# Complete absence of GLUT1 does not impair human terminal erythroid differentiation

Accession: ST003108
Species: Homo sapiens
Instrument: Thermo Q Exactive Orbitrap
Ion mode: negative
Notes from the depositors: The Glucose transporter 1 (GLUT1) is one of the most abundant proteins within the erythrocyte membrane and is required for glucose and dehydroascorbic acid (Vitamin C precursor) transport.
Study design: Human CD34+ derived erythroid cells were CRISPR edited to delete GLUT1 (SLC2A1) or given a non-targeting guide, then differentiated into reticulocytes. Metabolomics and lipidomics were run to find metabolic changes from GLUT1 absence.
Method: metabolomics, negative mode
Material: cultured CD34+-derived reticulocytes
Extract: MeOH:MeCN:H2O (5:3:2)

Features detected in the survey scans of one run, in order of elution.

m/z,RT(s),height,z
153.8673,225,2.2e4,-
118.0283,225,2.1e4,-
161.0344,225,2.1e4,-
74.9891,225,2.1e4,-
213.1853,225,1.8e4,-
159.1014,225,1.7e4,-
315.0750,225,1.7e4,-
155.8643,225,1.6e4,-
195.0441,225,1.6e4,-
257.9387,225,1.4e4,-
136.0389,225,1.3e4,-
234.9198,225,3.8e4,-
125.8985,225,2.7e4,-
131.0699,225,2.2e4,-
243.1597,225,1.9e4,-
129.0178,225,1.9e4,-
163.0600,225,1.8e4,-
156.0654,225,1.7e4,-
100.0024,225,1.7e4,-
103.0385,225,1.5e4,-
72.9915,226,5.6e4,-
157.0857,226,5.0e4,-
73.0278,226,4.7e4,-
100.9659,226,4.1e4,-
144.9732,226,3.6e4,-
116.9709,226,3.6e4,-
482.2539,226,3.4e4,-
241.9073,226,3.1e4,-
119.9228,226,3.0e4,-
241.0560,226,2.9e4,-
242.1757,226,2.2e4,-
145.0605,226,2.1e4,-
127.8959,226,1.8e4,-
199.1330,226,1.7e4,-
74.0231,226,1.6e4,-
122.0227,226,1.5e4,-
160.0239,226,1.5e4,-
115.0022,226,1.3e4,-
103.0021,226,6.0e4,-
378.8514,226,5.5e4,-
